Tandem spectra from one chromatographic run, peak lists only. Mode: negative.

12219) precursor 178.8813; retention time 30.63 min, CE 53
strong (>30%): 57.9755 122.0851 80.0135 56.9947 53.0509

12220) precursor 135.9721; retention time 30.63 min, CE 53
strong (>30%): 134.1738 88.8036 116.6520 86.1812 120.3139 122.4853 64.2949 50.0809

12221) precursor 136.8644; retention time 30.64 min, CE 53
strong (>30%): 93.0352 124.5621

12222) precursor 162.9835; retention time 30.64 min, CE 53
strong (>30%): 119.2593 133.7424 99.4606 86.3504 92.0286 70.0153 74.6249 85.1440 60.1461 82.2519

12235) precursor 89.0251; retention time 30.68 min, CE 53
strong (>30%): 89.0251
weak (<5%): 71.0140 87.0093

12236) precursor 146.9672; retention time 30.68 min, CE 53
strong (>30%): 61.9882
weak (<5%): 137.0407

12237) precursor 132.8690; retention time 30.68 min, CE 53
strong (>30%): 132.8690
medium (5-30%): 71.3836 107.3808 62.8659 64.3811 127.5210

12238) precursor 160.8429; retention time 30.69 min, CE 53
strong (>30%): 160.8432 85.2763 101.0746 105.5614

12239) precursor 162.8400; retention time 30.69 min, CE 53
strong (>30%): 162.8401 121.7001 53.8176 95.8366 74.8337 75.0254 64.2318 63.6939 62.3859

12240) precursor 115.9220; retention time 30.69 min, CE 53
strong (>30%): 99.1270 63.6457

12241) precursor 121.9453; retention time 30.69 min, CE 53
strong (>30%): 61.9882
medium (5-30%): 91.9776 57.0469 58.9347

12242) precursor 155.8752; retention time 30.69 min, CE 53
strong (>30%): 57.9755 150.0176 73.7688 57.5633

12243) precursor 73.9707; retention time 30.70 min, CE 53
strong (>30%): 65.0399 59.6116 67.7370

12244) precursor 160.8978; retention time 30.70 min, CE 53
strong (>30%): 121.3925 58.6227 79.8364

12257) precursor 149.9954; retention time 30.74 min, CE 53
strong (>30%): 149.9952 130.6351 56.5933 124.2634 59.8008 98.8820 66.4885 85.6808 70.4576 60.4957

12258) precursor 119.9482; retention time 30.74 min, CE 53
strong (>30%): 61.9882
medium (5-30%): 112.2061

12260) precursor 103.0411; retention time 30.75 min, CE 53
strong (>30%): 103.0402 74.8144 50.4912

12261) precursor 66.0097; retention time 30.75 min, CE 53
strong (>30%): 66.0097

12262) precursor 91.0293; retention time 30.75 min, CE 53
strong (>30%): 60.4924 80.8237 80.6314 91.0296 78.2306 60.1058

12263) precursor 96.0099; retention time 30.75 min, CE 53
strong (>30%): 68.0141 75.1974 50.0034 62.6541 52.3879 59.3390 51.4554

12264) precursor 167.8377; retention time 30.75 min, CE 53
strong (>30%): 132.8693 84.1540 82.7033 130.5470 118.1932 125.3168 92.5999 57.2420 58.9790

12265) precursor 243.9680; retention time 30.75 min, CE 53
strong (>30%): 99.9268 73.0255 92.9653 94.0760

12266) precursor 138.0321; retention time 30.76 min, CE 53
strong (>30%): 70.0816 90.4453 111.3927 56.0093

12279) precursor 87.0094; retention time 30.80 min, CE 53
strong (>30%): 84.1768 54.6041 51.4531 73.3684

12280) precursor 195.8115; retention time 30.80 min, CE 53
strong (>30%): 129.3441 150.3443 63.8096 53.5775 81.3648 57.8650 53.1689

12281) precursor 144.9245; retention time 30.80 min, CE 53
strong (>30%): 127.7654 83.2319 73.9182 58.1639 63.7011

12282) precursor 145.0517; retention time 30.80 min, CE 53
strong (>30%): 65.4734 93.2958 52.5345

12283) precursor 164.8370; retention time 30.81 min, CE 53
strong (>30%): 61.8778 119.3977 71.4661 50.5416 67.9375

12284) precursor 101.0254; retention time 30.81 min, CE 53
strong (>30%): 63.6200 55.4449 58.1838

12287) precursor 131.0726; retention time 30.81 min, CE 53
strong (>30%): 91.9750 131.0708 84.5725 62.5874 89.6950 61.5788

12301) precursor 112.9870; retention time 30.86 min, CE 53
strong (>30%): 68.9958 55.6091
medium (5-30%): 52.1605 56.8082 63.5826 59.1209 57.8018 54.0780

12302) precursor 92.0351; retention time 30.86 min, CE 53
strong (>30%): 92.0351 74.4177 83.8804 83.5295

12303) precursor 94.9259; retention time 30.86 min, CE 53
strong (>30%): 80.2932 55.8710 61.0303 86.2448 55.6332

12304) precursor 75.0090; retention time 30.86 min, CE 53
strong (>30%): 75.0089 53.0420 50.6243

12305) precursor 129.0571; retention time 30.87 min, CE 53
strong (>30%): 84.9437 72.7256 98.1188 50.0037
medium (5-30%): 51.2544

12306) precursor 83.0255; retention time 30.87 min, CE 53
strong (>30%): 83.0255 81.3864 55.8713 80.6870

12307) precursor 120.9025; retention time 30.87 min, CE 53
strong (>30%): 51.6791 73.4662

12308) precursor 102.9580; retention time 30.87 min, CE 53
strong (>30%): 91.9756 99.0034 88.9903 77.9148 70.0219

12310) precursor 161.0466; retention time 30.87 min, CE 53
strong (>30%): 78.4820 80.7721 60.0789 60.9342

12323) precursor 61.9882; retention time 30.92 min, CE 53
strong (>30%): 61.9883

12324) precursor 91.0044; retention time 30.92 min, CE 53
strong (>30%): 73.7616

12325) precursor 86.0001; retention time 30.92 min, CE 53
strong (>30%): 86.0002
medium (5-30%): 66.6204

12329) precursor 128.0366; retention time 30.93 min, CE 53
strong (>30%): 128.0381 93.7326 102.6573 53.3774 53.7064 53.3689 51.5280

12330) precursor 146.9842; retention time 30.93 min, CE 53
strong (>30%): 61.9883
weak (<5%): 99.5970 70.3474 74.5406 145.4538 120.4277

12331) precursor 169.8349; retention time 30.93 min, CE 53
strong (>30%): 134.8671 132.8692 101.5619 157.4501 149.5739 82.9681 56.8027 82.4461 51.7483

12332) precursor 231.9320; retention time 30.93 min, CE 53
strong (>30%): 91.9727 85.4467 90.9127 150.3366 60.9829 57.2293

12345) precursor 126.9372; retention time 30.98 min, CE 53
strong (>30%): 77.3932 83.5674 56.1078 60.7465 67.3097

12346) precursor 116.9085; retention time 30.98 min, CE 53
strong (>30%): 99.9267 73.0296
medium (5-30%): 55.1599 93.4799 56.3485

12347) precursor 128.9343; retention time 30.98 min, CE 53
strong (>30%): 114.0438 79.1650 93.2269 102.5783 72.8814 82.8115 78.7040 59.4836

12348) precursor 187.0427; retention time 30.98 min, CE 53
strong (>30%): 115.0228 187.0438 91.9748 51.0182

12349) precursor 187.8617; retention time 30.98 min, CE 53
strong (>30%): 61.9881 178.0189 132.1399 156.8783 94.9230

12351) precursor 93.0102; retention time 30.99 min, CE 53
strong (>30%): 65.0147 78.1473 52.9357 54.6963

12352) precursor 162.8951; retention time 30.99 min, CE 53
strong (>30%): 91.9737 126.0396 65.0095 148.8514

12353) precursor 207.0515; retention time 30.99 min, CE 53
strong (>30%): 98.4556 113.1689 61.0838 80.0281 158.9639 53.5090

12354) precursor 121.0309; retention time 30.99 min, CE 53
strong (>30%): 121.0307 90.2155 85.7986 62.4510 66.8366

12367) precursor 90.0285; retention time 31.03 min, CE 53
strong (>30%): 90.0284
medium (5-30%): 86.9317 83.5941 66.9446 60.5502

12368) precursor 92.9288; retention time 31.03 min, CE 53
strong (>30%): 92.9290 65.0147 71.0234
medium (5-30%): 58.0711

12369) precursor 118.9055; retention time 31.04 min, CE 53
strong (>30%): 67.1046 73.4615 60.7398 61.5804 76.5842

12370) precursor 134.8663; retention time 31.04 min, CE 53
strong (>30%): 134.8669
medium (5-30%): 99.9271 55.0103

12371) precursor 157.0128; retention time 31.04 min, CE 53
strong (>30%): 89.0252 94.6527 94.6590 67.7739

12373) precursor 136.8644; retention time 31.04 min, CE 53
strong (>30%): 93.0355 136.8641 95.1981 77.3315

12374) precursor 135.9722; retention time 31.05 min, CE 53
strong (>30%): 91.9746 72.5840 112.2245 100.6905 78.2870

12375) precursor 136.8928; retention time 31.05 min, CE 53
strong (>30%): 93.0355 136.8922 104.9594

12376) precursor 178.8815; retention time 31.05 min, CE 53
strong (>30%): 103.1063 57.9756 135.8944 51.0074

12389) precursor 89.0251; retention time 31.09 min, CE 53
strong (>30%): 89.0250
weak (<5%): 71.0138 87.0094

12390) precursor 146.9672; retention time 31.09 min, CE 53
strong (>30%): 61.9883
weak (<5%): 89.0250 136.8264 85.9135

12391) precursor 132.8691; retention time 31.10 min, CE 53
strong (>30%): 132.8691 115.7091
medium (5-30%): 98.1659 105.3584 105.3509 102.7273 61.5816

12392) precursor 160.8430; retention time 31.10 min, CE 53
strong (>30%): 92.1338 160.8435 119.1194 82.9120

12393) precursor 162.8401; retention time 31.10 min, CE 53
strong (>30%): 162.8403 58.6178 108.3854 87.2163 137.8981 150.2758 63.7314 65.7133

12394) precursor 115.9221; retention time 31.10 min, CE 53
strong (>30%): 84.8156 79.4207 62.9114 53.9378 55.9283 51.2461

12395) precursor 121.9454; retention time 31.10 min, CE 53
strong (>30%): 61.9882
medium (5-30%): 113.0413

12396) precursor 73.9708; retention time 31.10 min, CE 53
strong (>30%): 60.2933 59.3494 67.9485 67.9523 56.5930

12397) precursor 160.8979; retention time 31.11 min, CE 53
strong (>30%): 78.0370 85.9706 94.8825

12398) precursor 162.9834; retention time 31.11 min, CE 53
strong (>30%): 82.8995

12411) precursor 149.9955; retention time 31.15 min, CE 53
strong (>30%): 91.5085 93.8762 91.9742 64.5717 54.9354

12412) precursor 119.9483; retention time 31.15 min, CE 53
strong (>30%): 61.9882
medium (5-30%): 91.9773 84.0593 88.5568 52.2835

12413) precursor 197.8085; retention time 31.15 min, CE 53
strong (>30%): 162.8400 197.8078 189.8739 154.9030

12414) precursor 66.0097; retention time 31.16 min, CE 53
strong (>30%): 66.0097
medium (5-30%): 61.5192 53.3766

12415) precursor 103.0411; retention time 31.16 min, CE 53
strong (>30%): 81.3879 83.0550

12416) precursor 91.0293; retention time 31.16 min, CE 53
strong (>30%): 91.0292 87.2781 53.9940 60.5627

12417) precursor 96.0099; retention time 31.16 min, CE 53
strong (>30%): 68.0142 96.0100
medium (5-30%): 59.1382 50.0034 75.3975 73.7141

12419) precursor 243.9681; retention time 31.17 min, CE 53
strong (>30%): 99.9267
medium (5-30%): 71.2784 64.1501 69.4592 52.2620

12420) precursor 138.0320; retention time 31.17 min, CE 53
strong (>30%): 82.1949 133.9653 60.4676 86.1459 60.7813 69.1800 99.3534

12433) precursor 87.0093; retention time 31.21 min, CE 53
strong (>30%): 55.8821

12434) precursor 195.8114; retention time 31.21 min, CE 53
strong (>30%): 160.8434 58.8001 97.7592 84.7215 51.7208 51.9431 51.2437

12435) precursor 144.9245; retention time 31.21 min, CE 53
strong (>30%): 141.9019 76.2735 75.2227 60.6833

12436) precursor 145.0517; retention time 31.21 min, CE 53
strong (>30%): 83.1400 124.4589 105.5336 125.7467 60.5453 58.2688 75.6233 74.6394

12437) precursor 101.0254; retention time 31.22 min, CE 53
strong (>30%): 69.0966 54.4294 84.7476

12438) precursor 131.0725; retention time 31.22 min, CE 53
strong (>30%): 109.8486 80.6470 118.6779 55.8457 59.7796 71.2911 51.1144

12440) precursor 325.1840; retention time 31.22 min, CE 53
strong (>30%): 119.0517 183.0127 79.9578 325.1832 230.0806 103.0093

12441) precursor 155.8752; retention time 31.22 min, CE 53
strong (>30%): 57.9754 91.4195 100.6156 62.5977 92.3827 121.6439 132.9858 62.5946

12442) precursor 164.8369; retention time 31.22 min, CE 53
strong (>30%): 91.9743 111.0535 113.6765 53.0828 90.8166 64.2900 88.3465

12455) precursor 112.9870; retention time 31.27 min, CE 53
strong (>30%): 68.9957 68.7303

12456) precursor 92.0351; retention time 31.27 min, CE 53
strong (>30%): 85.2859

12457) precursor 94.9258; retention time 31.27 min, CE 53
strong (>30%): 94.9260 60.1611 85.0311 70.1142 63.6809 83.9314 74.2629 50.7669

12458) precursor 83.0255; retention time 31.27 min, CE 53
strong (>30%): 83.0256 55.0472

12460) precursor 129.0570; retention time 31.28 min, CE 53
strong (>30%): 84.9437 92.9034 111.9440 126.8806 76.9274

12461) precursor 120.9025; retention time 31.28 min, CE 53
strong (>30%): 116.2482 68.4978 106.2005 56.0763 56.2879

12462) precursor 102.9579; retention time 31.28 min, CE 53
strong (>30%): 69.4643 91.9717 60.3926 61.6625

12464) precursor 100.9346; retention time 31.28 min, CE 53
strong (>30%): 76.9584 90.1025 74.5789 67.6747

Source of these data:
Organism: Rattus norvegicus
Acquired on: Thermo Q Exactive Orbitrap
Health: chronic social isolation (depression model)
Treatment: fluoxetine
Time: 3 weeks treatment
Dose: 15 mg/kg/day
Material: serum
Sample: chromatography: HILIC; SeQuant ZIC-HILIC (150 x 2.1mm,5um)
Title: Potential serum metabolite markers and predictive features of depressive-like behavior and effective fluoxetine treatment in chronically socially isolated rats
